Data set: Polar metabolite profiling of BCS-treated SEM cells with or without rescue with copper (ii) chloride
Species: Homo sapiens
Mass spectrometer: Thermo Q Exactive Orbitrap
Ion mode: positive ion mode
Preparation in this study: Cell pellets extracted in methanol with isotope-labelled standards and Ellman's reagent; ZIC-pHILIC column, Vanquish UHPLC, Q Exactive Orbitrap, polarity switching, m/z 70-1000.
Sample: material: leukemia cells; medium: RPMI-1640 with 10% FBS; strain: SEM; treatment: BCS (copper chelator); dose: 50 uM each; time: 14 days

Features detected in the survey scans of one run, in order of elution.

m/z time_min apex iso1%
198.097 10.68 1.4e5 -
143.045 10.68 1.4e5 -
162.040 10.68 1.4e5 -
219.134 10.68 1.2e5 -
280.066 10.68 1.2e5 -
419.079 10.68 1.1e5 -
386.145 10.68 1.0e5 -
153.113 10.68 9.3e4 -
390.103 10.68 8.9e4 -
179.067 10.68 8.5e4 -
201.051 10.68 8.5e4 -
457.303 10.68 8.4e4 -
381.050 10.68 8.1e4 -
167.081 10.68 7.9e4 -
176.961 10.68 7.4e4 -
217.082 10.68 7.1e4 -
297.003 10.68 7.1e4 -
360.995 10.68 6.9e4 -
286.053 10.68 6.9e4 -
260.053 10.68 6.6e4 -
171.076 10.68 6.5e4 -
230.066 10.70 7.1e5 11
281.029 10.70 4.0e5 -
184.048 10.70 2.6e5 -
317.047 10.70 2.3e5 -
244.066 10.70 1.7e5 -
245.026 10.70 1.6e5 -
172.116 10.70 1.5e5 -
380.047 10.70 1.2e5 -
261.121 10.70 1.2e5 -
275.037 10.70 1.0e5 -
339.102 10.70 9.9e4 -
189.123 10.70 9.7e4 -
273.072 10.70 8.1e4 -
246.022 10.70 7.1e4 -
223.075 10.73 3.1e5 -
246.001 10.73 1.8e5 -
304.161 10.73 1.8e5 -
347.057 10.73 1.7e5 -
150.998 10.73 1.6e5 -
262.139 10.73 1.5e5 -
146.092 10.73 9.8e4 -
287.037 10.73 8.4e4 -
272.038 10.73 8.1e4 -
134.118 10.75 6.4e5 -
222.982 10.78 9.4e4 -
347.071 10.80 3.3e5 -
369.052 10.80 1.9e5 -
178.993 10.80 9.3e4 -
342.101 10.80 7.3e4 -
447.066 10.83 3.2e5 -
324.058 10.83 1.5e5 -
283.042 10.83 1.0e5 -
222.040 10.83 9.1e4 -
319.076 10.83 8.2e4 -
142.948 10.83 6.9e4 -
130.123 10.86 1.2e5 -
171.005 10.88 1.5e5 -
276.155 10.91 9.2e4 -
340.086 10.93 1.5e5 -
205.082 10.93 1.0e5 -
313.029 10.96 4.2e5 -
318.092 10.96 3.3e5 14
291.047 10.96 1.0e5 -
322.076 10.96 8.6e4 -
351.013 10.96 7.5e4 -
271.042 10.98 1.7e5 -
204.050 10.98 1.5e5 -
278.086 10.98 1.5e5 -
268.967 10.98 1.1e5 -
259.045 10.98 8.6e4 -
329.097 10.98 7.3e4 -
252.993 11.01 4.8e5 -
249.060 11.01 3.5e5 -
260.076 11.01 3.5e5 -
181.008 11.01 3.4e5 -
125.071 11.01 2.6e5 -
219.050 11.01 1.6e5 -
139.087 11.01 1.4e5 -
482.996 11.01 1.3e5 -
307.076 11.01 1.3e5 -
441.269 11.01 1.2e5 -
243.061 11.01 8.1e4 -
435.218 11.01 8.0e4 -
294.116 11.01 7.9e4 -
428.382 11.01 7.5e4 -
286.248 11.01 7.4e4 -
408.005 11.01 7.0e4 -
681.477 11.01 6.5e4 -
231.061 11.03 2.4e5 -
246.985 11.03 2.3e5 -
336.023 11.03 1.8e5 -
169.097 11.03 1.2e5 -
224.076 11.03 1.2e5 -
335.058 11.03 1.1e5 -
294.082 11.03 1.0e5 -
275.040 11.03 9.2e4 -
414.950 11.03 7.3e4 -
330.028 11.03 6.7e4 -
165.051 11.03 6.5e4 -
228.050 11.06 7.0e5 9
210.061 11.06 5.0e5 -
226.056 11.06 2.4e5 -
319.062 11.06 2.0e5 -
274.056 11.06 1.9e5 -
431.100 11.06 1.1e5 -
140.034 11.06 1.1e5 -
282.081 11.06 8.8e4 -
330.102 11.06 7.1e4 -
343.038 11.08 1.8e5 -
191.066 11.08 1.4e5 -
236.124 11.08 7.4e4 -
405.008 11.11 8.3e5 10
291.082 11.11 7.1e5 11
737.990 11.11 6.4e5 32
584.087 11.11 5.0e5 20
759.968 11.11 2.0e5 -
589.042 11.11 1.4e5 -
321.091 11.11 1.3e5 -
180.050 11.11 1.1e5 -
753.964 11.11 8.1e4 -
280.100 11.11 6.6e4 -
422.035 11.13 2.5e5 -
627.945 11.13 2.1e5 -
551.953 11.16 3.2e5 26
546.999 11.16 1.9e5 -
186.124 11.16 9.7e4 -
589.007 11.18 5.4e5 31
104.107 11.18 3.6e5 -
206.113 11.18 1.3e5 -
601.951 11.18 1.2e5 -
139.018 11.18 1.2e5 -
212.105 11.18 9.3e4 -
369.099 11.18 8.8e4 -
586.974 11.18 8.6e4 -
563.920 11.18 7.1e4 -
317.060 11.18 6.6e4 -
214.091 11.21 5.4e5 -
560.922 11.21 2.6e5 -
260.197 11.21 1.7e5 -
89.071 11.21 9.7e4 -
746.094 11.21 9.4e4 -
413.020 11.21 8.6e4 -
212.104 11.21 8.6e4 -
243.026 11.23 2.2e5 -
134.039 11.23 1.5e5 -
803.986 11.23 1.1e5 -
545.959 11.23 1.1e5 -
589.950 11.23 1.0e5 -
212.084 11.23 9.5e4 -
364.064 11.26 5.7e5 -
567.967 11.26 2.2e5 -
727.992 11.26 1.7e5 36
247.056 11.26 1.7e5 -
366.084 11.26 1.6e5 -
152.056 11.26 1.2e5 -
304.050 11.26 1.2e5 -
721.988 11.26 1.2e5 -
199.042 11.26 1.1e5 -
233.174 11.26 9.0e4 -
70.029 11.26 9.0e4 -
321.057 11.26 8.2e4 -
135.042 11.26 8.0e4 -
219.057 11.26 7.8e4 -
352.320 11.26 6.6e4 -
249.060 11.26 6.5e4 -
131.045 11.28 5.5e5 -
74.023 11.28 5.3e5 -
178.048 11.28 2.5e5 -
348.069 11.28 2.5e5 -
882.053 11.28 1.8e5 54
255.028 11.28 1.6e5 -
194.085 11.28 1.5e5 -
200.030 11.28 1.2e5 -
157.061 11.28 1.1e5 -
312.092 11.28 1.1e5 -
736.964 11.28 1.0e5 -
429.036 11.28 8.7e4 -
87.055 11.28 7.8e4 -
267.084 11.28 7.7e4 -
461.206 11.28 7.6e4 -
102.091 11.28 7.3e4 -
421.320 11.28 7.1e4 -
333.057 11.28 6.6e4 -
352.086 11.28 6.4e4 -
156.027 11.31 6.0e5 -
258.061 11.31 2.4e5 -
222.108 11.31 2.2e5 -
397.056 11.31 1.7e5 -
240.059 11.31 1.2e5 -
434.333 11.31 1.1e5 -
190.050 11.31 1.1e5 -
217.004 11.31 1.0e5 -
281.099 11.31 1.0e5 -
314.146 11.31 8.1e4 -
280.113 11.31 7.1e4 -
395.993 11.33 1.1e5 -
182.006 11.33 9.6e4 -
277.009 11.33 9.3e4 -
203.062 11.33 7.7e4 -
196.057 11.33 7.7e4 -
397.043 11.33 7.5e4 -
205.155 11.33 6.9e4 -
221.014 11.36 3.4e5 -
317.047 11.36 2.0e5 -
236.988 11.36 7.7e4 -
248.077 11.38 9.9e4 -
287.037 11.38 7.7e4 -
362.118 11.41 1.5e5 -
365.068 11.43 2.4e5 -
360.113 11.43 2.1e5 -
387.064 11.43 1.4e5 -
307.065 11.43 1.1e5 -
744.079 11.43 7.6e4 -
277.102 11.46 7.4e5 12
329.061 11.46 1.1e5 -
124.087 11.48 5.1e5 -
155.082 11.48 2.5e5 -
367.093 11.48 1.4e5 -
172.108 11.48 7.4e4 -
284.098 11.48 7.3e4 -
327.079 11.51 7.4e5 11
343.053 11.51 2.3e5 -
175.181 11.51 2.0e5 -
112.087 11.51 1.7e5 -
231.011 11.51 1.6e5 -
350.155 11.51 1.4e5 -
363.150 11.51 1.1e5 -
324.103 11.51 9.0e4 -
248.124 11.51 7.0e4 -
95.060 11.53 2.6e5 -
181.008 11.56 2.1e5 -
252.992 11.56 1.3e5 -
288.071 11.56 1.1e5 -
484.276 11.56 1.0e5 -
340.027 11.56 8.2e4 -
246.985 11.56 6.7e4 -
404.024 11.58 6.9e4 -
290.145 11.63 1.4e5 -
236.124 11.63 1.3e5 -
129.139 11.63 6.4e4 -
175.144 11.66 1.7e5 -
250.051 11.66 7.9e4 -
146.165 11.68 4.2e5 7
340.079 11.68 7.4e4 -
238.038 11.71 1.2e5 -
364.097 11.74 2.1e5 -
369.052 11.74 9.3e4 -
746.094 11.79 1.2e5 -
477.367 11.79 1.1e5 -
347.071 11.81 5.6e5 13
170.092 11.81 4.2e5 -
117.113 11.81 3.3e5 -
158.986 11.81 1.1e5 -
254.996 11.81 9.5e4 -
329.058 11.81 7.2e4 -
289.066 11.81 7.0e4 -
203.055 11.81 6.9e4 -
195.025 11.84 6.8e5 11
123.040 11.84 6.2e5 12
164.067 11.84 3.8e5 -
228.975 11.84 2.7e5 -
141.051 11.84 2.7e5 -
156.991 11.84 2.4e5 -
207.109 11.84 1.5e5 -
213.035 11.84 1.5e5 -
115.964 11.84 1.3e5 -
236.051 11.84 1.1e5 -
230.971 11.84 1.1e5 -
265.976 11.84 1.1e5 -
153.993 11.84 7.8e4 -
212.056 11.84 7.6e4 -
82.014 11.84 7.3e4 -
217.045 11.86 1.5e5 -
270.002 11.86 8.8e4 -
157.988 11.86 6.4e4 -
276.071 11.89 1.5e5 -
281.026 11.89 8.9e4 -
619.162 11.91 8.3e5 21
164.103 11.91 6.5e5 -
310.086 11.91 2.9e5 -
675.079 11.91 2.5e5 26
613.154 11.91 2.0e5 -
210.061 11.91 1.6e5 -
641.146 11.91 1.4e5 -
590.088 11.94 2.0e5 -
277.102 11.94 1.7e5 -
208.093 11.94 1.1e5 -
134.967 11.94 1.0e5 -
215.016 11.96 5.2e5 -
203.150 11.96 4.8e5 10
156.948 11.96 8.7e4 -
230.990 11.96 7.7e4 -
248.076 11.99 5.8e5 10
270.058 11.99 2.4e5 -
286.032 11.99 6.6e4 -
454.096 11.99 6.4e4 -
322.076 12.01 1.5e5 -
278.086 12.01 1.3e5 -
263.087 12.04 4.0e5 12
245.077 12.04 1.8e5 -
208.045 12.04 8.4e4 -
249.072 12.06 2.3e5 -
215.081 12.06 8.9e4 -
142.939 12.09 3.1e5 -
164.920 12.09 1.5e5 -
262.888 12.09 1.1e5 -
201.040 12.09 8.2e4 -
280.066 12.14 1.4e5 -
199.108 12.14 6.6e4 -
444.030 12.19 5.7e5 15
466.012 12.19 1.1e5 -
484.975 12.22 2.4e5 -
502.002 12.22 2.1e5 -
506.942 12.22 1.5e5 24
128.954 12.22 1.1e5 -
152.056 12.22 6.4e4 -
617.818 12.29 6.5e4 -
389.031 12.37 4.6e5 15
384.076 12.37 3.9e5 12
341.002 12.37 2.6e5 -
362.984 12.37 1.7e5 -
384.966 12.37 9.4e4 -
411.013 12.37 7.4e4 -
322.992 12.39 5.6e5 -
400.968 12.39 7.2e4 -
175.180 12.42 2.0e5 -
606.083 12.42 1.9e5 -
250.051 12.42 1.2e5 -
179.035 12.42 6.9e4 -
235.092 12.45 1.7e5 -
160.076 12.45 1.6e5 -
185.111 12.45 1.2e5 -
464.939 12.45 8.7e4 -
243.965 12.47 5.9e5 8
259.939 12.47 9.5e4 -
284.991 12.47 8.9e4 -
483.991 12.50 2.0e5 -
505.958 12.50 9.7e4 -
304.023 12.50 7.3e4 -
320.000 12.50 7.2e4 -
706.077 12.50 7.0e4 -
322.033 12.50 6.9e4 -
263.016 12.52 1.2e5 -
241.034 12.52 1.1e5 -
371.012 12.52 9.2e4 -
258.061 12.52 8.0e4 -
353.002 12.60 9.6e4 -
148.060 12.62 7.1e5 -
350.056 12.62 3.3e5 -
539.163 12.62 2.2e5 23
288.082 12.62 1.8e5 -
289.066 12.62 1.8e5 -
364.145 12.62 1.7e5 -
159.040 12.62 1.5e5 -
351.150 12.62 1.4e5 -
611.174 12.62 1.4e5 35
245.077 12.62 8.4e4 -
476.197 12.62 8.3e4 -
88.039 12.62 8.2e4 -
185.056 12.62 7.0e4 -
366.029 12.62 6.5e4 -
70.350 12.62 6.4e4 -
189.160 12.65 3.7e5 15
280.113 12.65 6.7e4 -
372.037 12.67 7.3e4 -
188.176 12.72 5.5e5 -
424.101 12.80 2.0e5 -
547.080 12.80 1.8e5 21
618.069 12.80 1.1e5 -
618.194 12.80 1.0e5 -
116.071 12.85 7.1e5 5
115.087 12.85 1.7e5 -
142.948 12.85 8.1e4 -
369.248 12.88 1.6e5 17
618.319 12.88 6.5e4 -
272.022 12.95 9.2e4 -
300.053 12.95 8.4e4 -
254.996 12.98 7.0e5 10
405.026 13.00 1.8e5 -
400.070 13.03 1.1e5 -
706.221 13.03 7.5e4 -
709.643 13.08 7.0e4 -
545.982 13.11 1.8e5 -
706.077 13.11 6.7e4 -
563.975 13.13 6.8e5 24
585.958 13.13 1.2e5 32
617.818 13.13 1.1e5 50
586.992 13.13 1.0e5 -
562.991 13.13 9.8e4 -
545.967 13.16 2.3e5 32
405.008 13.16 6.4e4 -
144.102 13.18 4.2e5 -
152.057 13.18 1.8e5 -
617.943 13.18 1.3e5 -
828.253 13.18 8.5e4 -
598.067 13.18 6.6e4 -
200.103 13.21 1.3e5 -
567.946 13.21 7.5e4 -
377.118 13.31 1.0e5 -
